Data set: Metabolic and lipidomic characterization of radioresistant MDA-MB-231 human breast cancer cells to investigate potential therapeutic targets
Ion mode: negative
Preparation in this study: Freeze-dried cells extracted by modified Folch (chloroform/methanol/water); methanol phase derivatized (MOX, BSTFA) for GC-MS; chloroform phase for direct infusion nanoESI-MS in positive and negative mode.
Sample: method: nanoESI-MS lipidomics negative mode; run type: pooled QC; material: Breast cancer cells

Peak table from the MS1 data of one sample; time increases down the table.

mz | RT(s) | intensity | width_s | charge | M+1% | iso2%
819.7 | 34 | 3.0e3 | 3 | 1 | 83 | -
1066.8 | 34 | 3.0e3 | 10 | - | - | -
640.2 | 34 | 2.8e3 | 9 | - | - | -
804.4 | 34 | 2.8e3 | 7 | - | - | -
762.2 | 34 | 2.7e3 | 7 | 1 | 60 | -
844.4 | 34 | 2.6e3 | 5 | - | - | -
832.3 | 34 | 2.5e3 | 2 | - | - | -
832.9 | 34 | 2.4e3 | 6 | - | - | -
512.1 | 34 | 2.3e3 | 6 | - | - | -
512.0 | 34 | 2.2e3 | 4 | - | - | -
596.2 | 34 | 5.8e3 | 6 | - | - | -
593.6 | 34 | 5.2e3 | 1 | - | - | -
566.5 | 34 | 5.1e3 | 1 | - | - | -
631.0 | 34 | 2.8e3 | 10 | - | - | -
575.6 | 34 | 2.5e3 | 4 | - | - | -
759.4 | 34 | 5.1e3 | 8 | - | - | -
776.5 | 34 | 3.3e3 | 8 | 1 | 52 | -
750.5 | 34 | 2.9e3 | 6 | 1 | 62 | -
774.5 | 34 | 2.8e3 | 3 | - | - | -
614.7 | 34 | 2.5e3 | 3 | - | - | -
1059.4 | 34 | 2.5e3 | 6 | - | - | -
846.3 | 34 | 2.3e3 | 6 | 1 | 80 | -
615.9 | 34 | 5.8e3 | 6 | - | - | -
509.3 | 34 | 4.8e3 | 7 | - | - | -
766.5 | 34 | 3.6e3 | 4 | - | - | -
590.8 | 34 | 3.4e3 | 4 | - | - | -
819.0 | 34 | 2.9e3 | 3 | - | - | -
792.4 | 34 | 2.4e3 | 5 | - | - | -
560.5 | 34 | 4.6e3 | 1 | - | - | -
510.1 | 34 | 3.9e3 | 10 | - | - | -
888.6 | 34 | 3.2e3 | 5 | - | - | -
805.6 | 34 | 3.1e3 | 6 | - | - | -
612.9 | 34 | 4.3e3 | 15 | - | - | -
615.4 | 34 | 4.2e3 | 4 | - | - | -
552.2 | 34 | 3.1e3 | 14 | - | - | -
550.8 | 34 | 2.8e3 | 6 | - | - | -
783.2 | 34 | 2.6e3 | 14 | - | - | -
582.6 | 35 | 5.7e3 | 9 | - | - | -
567.7 | 35 | 3.8e3 | 2 | - | - | -
549.4 | 35 | 2.9e3 | 3 | - | - | -
716.5 | 35 | 2.8e3 | 6 | - | - | -
885.0 | 35 | 2.8e3 | 1 | - | - | -
1012.5 | 35 | 2.7e3 | 7 | - | - | -
789.5 | 35 | 5.5e3 | 4 | - | - | -
577.8 | 35 | 5.3e3 | 2 | - | - | -
808.7 | 35 | 3.6e3 | 1 | - | - | -
775.7 | 35 | 3.4e3 | 5 | - | - | -
1036.6 | 35 | 2.3e3 | 11 | 1 | 100 | -
661.2 | 35 | 2.2e3 | 2 | - | - | -
608.2 | 35 | 5.8e3 | 13 | - | - | -
718.6 | 35 | 4.3e3 | 7 | - | - | -
567.3 | 35 | 3.5e3 | 4 | - | - | -
831.3 | 35 | 3.0e3 | 8 | - | - | -
512.1 | 35 | 2.6e3 | 4 | - | - | -
595.1 | 35 | 5.9e3 | 10 | - | - | -
810.1 | 35 | 3.9e3 | 7 | - | - | -
615.3 | 35 | 3.6e3 | 15 | - | - | -
631.9 | 35 | 3.0e3 | 5 | - | - | -
637.0 | 35 | 2.5e3 | 9 | - | - | -
1028.4 | 35 | 2.4e3 | 2 | - | - | -
761.3 | 35 | 5.7e3 | 14 | - | - | -
886.6 | 35 | 5.6e3 | 5 | - | - | -
539.2 | 35 | 5.4e3 | 2 | - | - | -
835.6 | 35 | 5.3e3 | 8 | - | - | -
642.1 | 35 | 2.8e3 | 4 | - | - | -
749.5 | 35 | 2.6e3 | 4 | - | - | -
1013.6 | 35 | 2.3e3 | 4 | - | - | -
744.6 | 35 | 2.2e3 | 4 | - | - | -
617.6 | 35 | 3.6e3 | 6 | 1 | 57 | -
1065.5 | 35 | 3.4e3 | 4 | - | - | -
810.7 | 35 | 2.9e3 | 2 | - | - | -
1067.3 | 35 | 2.8e3 | 4 | - | - | -
625.8 | 35 | 2.4e3 | 4 | - | - | -
733.5 | 35 | 2.3e3 | 4 | - | - | -
764.6 | 35 | 2.2e3 | 3 | - | - | -
561.8 | 35 | 5.5e3 | 1 | - | - | -
718.6 | 35 | 4.6e3 | 5 | - | - | -
834.4 | 35 | 3.5e3 | 10 | - | - | -
540.0 | 35 | 3.3e3 | 5 | - | - | -
774.5 | 35 | 3.1e3 | 4 | - | - | -
1064.2 | 35 | 2.9e3 | 5 | - | - | -
1088.3 | 35 | 2.8e3 | 7 | - | - | -
832.0 | 35 | 2.8e3 | 8 | - | - | -
626.2 | 35 | 2.8e3 | 15 | - | - | -
597.9 | 35 | 2.5e3 | 4 | - | - | -
632.7 | 35 | 2.4e3 | 2 | - | - | -
553.1 | 35 | 2.3e3 | 7 | - | - | -
863.6 | 35 | 5.4e3 | 6 | 1 | 61 | -
567.0 | 35 | 4.9e3 | 8 | - | - | -
588.1 | 35 | 4.5e3 | 4 | - | - | -
808.9 | 35 | 4.4e3 | 10 | - | - | -
614.0 | 35 | 4.0e3 | 6 | - | - | -
550.1 | 35 | 4.0e3 | 9 | - | - | -
836.7 | 35 | 3.3e3 | 3 | - | - | -
593.1 | 35 | 2.7e3 | 6 | - | - | -
630.2 | 35 | 2.4e3 | 13 | - | - | -
840.6 | 35 | 2.3e3 | 1 | - | - | -
507.2 | 35 | 2.2e3 | 5 | - | - | -
539.0 | 36 | 5.3e3 | 4 | - | - | -
511.2 | 36 | 4.8e3 | 4 | - | - | -
819.4 | 36 | 3.9e3 | 6 | - | - | -
588.8 | 36 | 3.2e3 | 7 | - | - | -
598.1 | 36 | 3.0e3 | 6 | 1 | 53 | -
833.4 | 36 | 2.9e3 | 13 | - | - | -
746.5 | 36 | 2.7e3 | 8 | - | - | -
766.6 | 36 | 2.3e3 | 2 | - | - | -
624.3 | 36 | 2.3e3 | 4 | - | - | -
757.8 | 36 | 4.1e3 | 3 | - | - | -
576.0 | 36 | 4.0e3 | 4 | - | - | -
835.8 | 36 | 3.8e3 | 1 | - | - | -
558.6 | 36 | 5.1e3 | 1 | - | - | -
863.6 | 36 | 5.0e3 | 7 | 1 | 66 | -
722.6 | 36 | 3.2e3 | 5 | - | - | -
633.0 | 36 | 3.2e3 | 12 | - | - | -
750.5 | 36 | 3.2e3 | 4 | - | - | -
831.1 | 36 | 2.8e3 | 2 | - | - | -
837.5 | 36 | 2.2e3 | 6 | - | - | -
612.0 | 36 | 5.6e3 | 3 | - | - | -
808.7 | 36 | 4.8e3 | 10 | - | - | -
790.3 | 36 | 4.4e3 | 5 | 1 | 59 | -
789.7 | 36 | 4.2e3 | 1 | - | - | -
592.4 | 36 | 3.7e3 | 2 | - | - | -
807.1 | 36 | 3.7e3 | 1 | - | - | -
761.9 | 36 | 2.9e3 | 1 | - | - | -
1062.1 | 36 | 2.5e3 | 10 | - | - | -
745.6 | 36 | 2.3e3 | 4 | - | - | -
596.2 | 36 | 6.0e3 | 6 | 1 | 62 | -
534.3 | 36 | 4.1e3 | 4 | - | - | -
593.2 | 36 | 3.6e3 | 4 | - | - | -
1040.6 | 36 | 3.1e3 | 11 | - | - | -
1065.7 | 36 | 3.0e3 | 21 | - | - | -
812.4 | 36 | 3.0e3 | 6 | 1 | 62 | -
1014.5 | 36 | 2.9e3 | 9 | - | - | -
811.7 | 36 | 2.6e3 | 3 | - | - | -
1060.6 | 36 | 2.6e3 | 5 | - | - | -
816.3 | 36 | 2.4e3 | 5 | 1 | 67 | -
716.5 | 36 | 2.3e3 | 3 | - | - | -
611.0 | 36 | 5.8e3 | 11 | 1 | 63 | -
808.3 | 36 | 5.2e3 | 4 | - | - | -
758.1 | 36 | 4.5e3 | 9 | - | - | -
617.0 | 36 | 3.8e3 | 14 | - | - | -
1066.7 | 36 | 3.4e3 | 10 | - | - | -
552.4 | 36 | 2.6e3 | 1 | - | - | -
1038.9 | 36 | 2.6e3 | 7 | - | - | -
591.7 | 36 | 2.6e3 | 1 | - | - | -
887.5 | 36 | 5.6e3 | 4 | - | - | -
606.6 | 36 | 4.9e3 | 5 | - | - | -
508.7 | 36 | 4.0e3 | 3 | - | - | -
550.4 | 36 | 3.2e3 | 5 | - | - | -
551.2 | 36 | 3.0e3 | 11 | - | - | -
641.1 | 36 | 2.7e3 | 12 | - | - | -
622.1 | 36 | 2.6e3 | 5 | - | - | -
784.5 | 36 | 3.4e3 | 7 | - | - | -
557.8 | 36 | 3.0e3 | 5 | - | - | -
617.2 | 36 | 2.7e3 | 4 | - | - | -
512.3 | 36 | 2.5e3 | 2 | - | - | -
1042.4 | 36 | 2.5e3 | 11 | - | - | -
1088.7 | 36 | 2.3e3 | 5 | - | - | -
568.1 | 37 | 5.8e3 | 5 | - | - | -
719.6 | 37 | 3.3e3 | 4 | - | - | -
810.0 | 37 | 3.3e3 | 13 | - | - | -
577.5 | 37 | 2.9e3 | 2 | - | - | -
624.1 | 37 | 2.8e3 | 11 | - | - | -
506.9 | 37 | 2.6e3 | 7 | - | - | -
618.3 | 37 | 2.6e3 | 3 | - | - | -
1014.9 | 37 | 2.4e3 | 2 | - | - | -
619.0 | 37 | 2.3e3 | 6 | - | - | -
818.2 | 37 | 4.8e3 | 3 | - | - | -
606.9 | 37 | 4.5e3 | 13 | - | - | -
538.6 | 37 | 3.7e3 | 4 | - | - | -
719.6 | 37 | 3.6e3 | 3 | - | - | -
1067.4 | 37 | 3.5e3 | 6 | 1 | 68 | -
556.5 | 37 | 3.4e3 | 8 | - | - | -
622.4 | 37 | 2.8e3 | 2 | - | - | -
861.8 | 37 | 2.8e3 | 2 | - | - | -
864.6 | 37 | 3.3e3 | 9 | - | - | -
581.3 | 37 | 2.9e3 | 9 | - | - | -
1062.7 | 37 | 2.2e3 | 9 | - | - | -
611.8 | 37 | 4.7e3 | 4 | - | - | -
716.7 | 37 | 2.5e3 | 1 | - | - | -
810.9 | 37 | 2.4e3 | 6 | - | - | -
538.1 | 37 | 5.4e3 | 4 | - | - | -
558.3 | 37 | 3.6e3 | 2 | - | - | -
590.4 | 37 | 3.6e3 | 2 | - | - | -
1040.4 | 37 | 3.2e3 | 11 | - | - | -
597.0 | 37 | 2.4e3 | 2 | - | - | -
1068.8 | 37 | 2.3e3 | 6 | 1 | 91 | -
745.6 | 37 | 2.3e3 | 10 | - | - | -
811.6 | 37 | 2.3e3 | 2 | 1 | 78 | -
578.1 | 37 | 5.9e3 | 8 | - | - | -
511.3 | 37 | 5.2e3 | 4 | - | - | -
596.5 | 37 | 4.9e3 | 2 | - | - | -
576.1 | 37 | 4.1e3 | 6 | - | - | -
775.5 | 37 | 3.5e3 | 11 | - | - | -
484.2 | 37 | 2.8e3 | 5 | - | - | -
1060.3 | 37 | 2.3e3 | 4 | - | - | -
604.9 | 37 | 2.2e3 | 10 | - | - | -
806.7 | 38 | 3.7e3 | 15 | - | - | -
591.7 | 38 | 2.9e3 | 1 | - | - | -
1014.5 | 38 | 2.8e3 | 5 | 1 | 68 | -
593.7 | 38 | 5.9e3 | 1 | - | - | -
748.6 | 38 | 5.2e3 | 6 | 1 | 53 | -
588.1 | 38 | 4.7e3 | 3 | - | - | -
583.5 | 38 | 4.7e3 | 3 | - | - | -
861.6 | 38 | 3.8e3 | 5 | 1 | 77 | -
775.8 | 38 | 2.7e3 | 3 | - | - | -
1063.9 | 38 | 2.4e3 | 5 | - | - | -
886.6 | 38 | 5.5e3 | 4 | - | - | -
758.0 | 38 | 3.2e3 | 1 | - | - | -
844.3 | 38 | 3.0e3 | 8 | - | - | -
1065.9 | 38 | 2.8e3 | 2 | - | - | -
816.4 | 38 | 2.7e3 | 3 | 1 | 67 | -
1014.2 | 38 | 2.5e3 | 4 | 1 | 75 | -
579.6 | 38 | 2.5e3 | 5 | - | - | -
747.3 | 38 | 5.4e3 | 1 | - | - | -
591.0 | 38 | 3.1e3 | 5 | - | - | -
792.5 | 38 | 2.8e3 | 5 | - | - | -
1086.3 | 38 | 2.5e3 | 5 | - | - | -
1011.5 | 38 | 2.4e3 | 3 | - | - | -
833.0 | 38 | 2.2e3 | 7 | - | - | -
761.5 | 38 | 4.4e3 | 1 | 1 | 66 | -
632.3 | 38 | 3.6e3 | 5 | - | - | -
578.3 | 38 | 5.8e3 | 3 | - | - | -
608.0 | 38 | 5.6e3 | 7 | - | - | -
718.5 | 38 | 4.3e3 | 5 | - | - | -
888.6 | 38 | 3.7e3 | 7 | - | - | -
832.5 | 38 | 3.3e3 | 4 | - | - | -
750.5 | 38 | 3.2e3 | 2 | - | - | -
634.3 | 38 | 3.0e3 | 8 | - | - | -
744.5 | 38 | 2.3e3 | 5 | - | - | -
766.7 | 38 | 2.2e3 | 1 | - | - | -
607.0 | 38 | 4.8e3 | 3 | - | - | -
533.6 | 38 | 2.5e3 | 4 | - | - | -
873.5 | 38 | 2.3e3 | 3 | - | - | -
718.7 | 38 | 3.9e3 | 2 | - | - | -
774.4 | 38 | 2.9e3 | 4 | - | - | -
558.3 | 39 | 4.2e3 | 5 | - | - | -
579.2 | 39 | 3.5e3 | 6 | - | - | -
508.6 | 39 | 3.6e3 | 3 | - | - | -
750.5 | 39 | 3.2e3 | 6 | - | - | -
630.0 | 39 | 3.1e3 | 2 | - | - | -
766.4 | 39 | 3.0e3 | 6 | - | - | -
605.9 | 39 | 2.3e3 | 4 | - | - | -
865.5 | 39 | 2.2e3 | 8 | - | - | -
619.2 | 39 | 2.2e3 | 9 | - | - | -
764.4 | 39 | 2.2e3 | 2 | - | - | -
582.3 | 39 | 5.0e3 | 10 | - | - | -
590.1 | 39 | 4.3e3 | 7 | - | - | -
836.6 | 39 | 3.7e3 | 2 | - | - | -
776.6 | 39 | 3.4e3 | 3 | - | - | -
591.0 | 39 | 3.1e3 | 16 | - | - | -
599.7 | 39 | 2.6e3 | 5 | - | - | -
719.7 | 39 | 2.5e3 | 1 | - | - | -
863.3 | 39 | 2.5e3 | 2 | - | - | -
624.0 | 39 | 2.4e3 | 9 | - | - | -
1037.9 | 39 | 2.4e3 | 5 | - | - | -
845.5 | 39 | 2.3e3 | 5 | 1 | 76 | -
640.1 | 39 | 3.3e3 | 11 | - | - | -
883.6 | 39 | 2.8e3 | 4 | - | - | -
1039.3 | 39 | 2.7e3 | 9 | - | - | -
693.5 | 39 | 2.6e3 | 7 | 1 | 66 | -
1041.6 | 39 | 2.6e3 | 15 | - | - | -
889.5 | 39 | 2.5e3 | 7 | 1 | 80 | -
596.8 | 39 | 2.5e3 | 3 | - | - | -
784.1 | 39 | 4.3e3 | 17 | - | - | -
539.4 | 39 | 3.4e3 | 1 | - | - | -
639.9 | 39 | 2.9e3 | 9 | - | - | -
631.1 | 39 | 2.9e3 | 10 | - | - | -
567.5 | 39 | 2.7e3 | 1 | - | - | -
838.4 | 39 | 2.6e3 | 6 | - | - | -
833.5 | 39 | 2.5e3 | 3 | - | - | -
635.9 | 39 | 2.3e3 | 10 | - | - | -
625.3 | 39 | 2.2e3 | 6 | - | - | -
559.5 | 39 | 4.8e3 | 1 | - | - | -
589.8 | 39 | 3.9e3 | 6 | - | - | -
580.1 | 39 | 3.9e3 | 11 | - | - | -
1039.3 | 39 | 2.6e3 | 15 | - | - | -
812.3 | 39 | 2.5e3 | 7 | - | - | -
598.5 | 39 | 2.5e3 | 5 | - | - | -
606.0 | 39 | 2.4e3 | 7 | - | - | -
1059.9 | 39 | 2.2e3 | 3 | - | - | -
534.0 | 39 | 3.8e3 | 9 | - | - | -
540.2 | 39 | 3.4e3 | 12 | - | - | -
804.4 | 39 | 2.8e3 | 6 | - | - | -
1068.9 | 39 | 2.5e3 | 10 | - | - | -
622.3 | 39 | 2.5e3 | 2 | - | - | -
773.6 | 39 | 2.4e3 | 11 | - | - | -
512.1 | 39 | 2.3e3 | 5 | - | - | -
759.3 | 39 | 4.5e3 | 9 | - | - | -
861.5 | 39 | 3.5e3 | 4 | - | - | -
533.2 | 39 | 3.1e3 | 17 | - | - | -
600.3 | 39 | 3.0e3 | 1 | - | - | -
549.0 | 39 | 2.9e3 | 4 | - | - | -
569.1 | 39 | 2.7e3 | 3 | - | - | -
816.3 | 39 | 2.5e3 | 8 | - | - | -
642.0 | 39 | 2.5e3 | 10 | - | - | -
837.3 | 39 | 2.5e3 | 2 | - | - | -
721.5 | 39 | 2.4e3 | 8 | - | - | -
1036.8 | 39 | 2.2e3 | 1 | - | - | -
612.4 | 40 | 3.7e3 | 1 | - | - | -
821.5 | 40 | 2.7e3 | 8 | - | - | -
812.4 | 40 | 2.4e3 | 7 | - | - | -
648.1 | 40 | 2.4e3 | 8 | - | - | -
539.0 | 40 | 5.5e3 | 13 | - | - | -
806.9 | 40 | 3.8e3 | 8 | - | - | -
863.6 | 40 | 4.7e3 | 3 | - | - | -
758.2 | 40 | 4.6e3 | 8 | - | - | -
567.6 | 40 | 3.4e3 | 2 | - | - | -
719.5 | 40 | 3.2e3 | 3 | - | - | -
722.6 | 40 | 3.2e3 | 5 | - | - | -
1066.7 | 40 | 3.1e3 | 11 | - | - | -
776.6 | 40 | 2.9e3 | 3 | - | - | -
580.6 | 40 | 2.7e3 | 2 | - | - | -
1088.2 | 40 | 2.2e3 | 10 | - | - | -
790.7 | 40 | 3.4e3 | 1 | 1 | 58 | -
568.1 | 40 | 5.7e3 | 6 | - | - | -
761.7 | 40 | 4.2e3 | 2 | - | - | -
591.5 | 40 | 3.5e3 | 3 | - | - | -
818.0 | 40 | 3.4e3 | 1 | - | - | -
642.1 | 40 | 3.0e3 | 11 | - | - | -
820.5 | 40 | 2.7e3 | 4 | - | - | -
844.5 | 40 | 2.2e3 | 6 | - | - | -
580.1 | 40 | 4.5e3 | 13 | - | - | -
836.4 | 40 | 4.3e3 | 4 | - | - | -
587.7 | 40 | 4.1e3 | 4 | - | - | -
592.4 | 40 | 3.7e3 | 2 | - | - | -
606.2 | 40 | 3.4e3 | 3 | - | - | -
775.5 | 40 | 3.0e3 | 5 | - | - | -
774.5 | 40 | 2.8e3 | 3 | - | - | -
1086.5 | 40 | 2.4e3 | 11 | - | - | -
889.6 | 40 | 2.3e3 | 2 | - | - | -
887.6 | 40 | 5.6e3 | 4 | - | - | -
612.2 | 40 | 5.4e3 | 9 | - | - | -
808.8 | 40 | 5.0e3 | 11 | - | - | -
557.9 | 40 | 3.0e3 | 3 | - | - | -
633.1 | 40 | 3.0e3 | 16 | - | - | -
761.4 | 40 | 5.5e3 | 5 | - | - | -
1041.5 | 40 | 2.9e3 | 11 | - | - | -
746.6 | 40 | 2.5e3 | 5 | - | - | -
511.0 | 41 | 4.9e3 | 9 | - | - | -
537.7 | 41 | 4.1e3 | 5 | - | - | -
1065.6 | 41 | 3.9e3 | 2 | - | - | -
804.9 | 41 | 2.7e3 | 2 | - | - | -
1012.3 | 41 | 2.4e3 | 4 | - | - | -
509.0 | 41 | 5.2e3 | 12 | - | - | -
551.5 | 41 | 2.7e3 | 2 | - | - | -
523.1 | 41 | 2.4e3 | 6 | - | - | -
638.2 | 41 | 2.3e3 | 3 | - | - | -
600.6 | 41 | 2.2e3 | 2 | - | - | -
596.0 | 41 | 5.3e3 | 3 | - | - | -
790.4 | 41 | 4.7e3 | 2 | 1 | 53 | -
810.4 | 41 | 3.6e3 | 11 | - | - | -
1062.8 | 41 | 3.0e3 | 5 | - | - | -
552.2 | 41 | 2.8e3 | 5 | - | - | -
538.7 | 41 | 2.8e3 | 1 | - | - | -
1042.4 | 41 | 2.5e3 | 8 | 1 | 69 | -
548.2 | 41 | 2.5e3 | 6 | - | - | -
764.5 | 41 | 2.2e3 | 6 | - | - | -
538.2 | 41 | 4.8e3 | 10 | - | - | -
784.2 | 41 | 4.4e3 | 8 | - | - | -
611.5 | 41 | 3.9e3 | 3 | - | - | -
600.0 | 41 | 3.4e3 | 9 | - | - | -
888.7 | 41 | 3.2e3 | 2 | - | - | -
913.6 | 41 | 2.5e3 | 3 | - | - | -
837.5 | 41 | 2.2e3 | 5 | - | - | -
595.3 | 41 | 5.4e3 | 8 | - | - | -
834.4 | 41 | 3.5e3 | 8 | - | - | -
576.1 | 41 | 3.4e3 | 8 | - | - | -
1066.3 | 41 | 3.1e3 | 11 | - | - | -
589.1 | 41 | 3.0e3 | 9 | - | - | -
883.5 | 41 | 2.6e3 | 7 | - | - | -
722.5 | 41 | 2.5e3 | 5 | - | - | -
592.6 | 41 | 2.5e3 | 2 | - | - | -
846.5 | 41 | 2.5e3 | 2 | - | - | -
830.5 | 41 | 2.3e3 | 6 | - | - | -
596.2 | 41 | 5.6e3 | 6 | - | - | -
805.4 | 41 | 4.0e3 | 7 | - | - | -
595.5 | 41 | 3.5e3 | 2 | - | - | -
578.8 | 41 | 3.3e3 | 7 | - | - | -
1040.8 | 41 | 2.8e3 | 1 | - | - | -
792.4 | 41 | 2.8e3 | 5 | - | - | -
721.6 | 41 | 2.7e3 | 7 | - | - | -
626.1 | 41 | 2.6e3 | 13 | - | - | -
749.8 | 41 | 2.4e3 | 2 | - | - | -
634.5 | 41 | 2.3e3 | 9 | - | - | -
835.5 | 41 | 4.7e3 | 5 | - | - | -
607.1 | 41 | 4.3e3 | 3 | - | - | -
767.5 | 41 | 2.3e3 | 3 | - | - | -
911.6 | 41 | 2.2e3 | 2 | - | - | -
819.4 | 42 | 3.9e3 | 4 | - | - | -
534.3 | 42 | 3.5e3 | 5 | - | - | -
618.0 | 42 | 3.5e3 | 18 | - | - | -
591.7 | 42 | 3.2e3 | 2 | - | - | -
816.5 | 42 | 3.1e3 | 4 | - | - | -
640.2 | 42 | 2.8e3 | 2 | 1 | 65 | -
861.9 | 42 | 2.5e3 | 1 | - | - | -
614.2 | 42 | 4.1e3 | 5 | - | - | -
784.9 | 42 | 4.0e3 | 6 | - | - | -
552.1 | 42 | 3.0e3 | 3 | - | - | -
649.0 | 42 | 2.6e3 | 3 | - | - | -
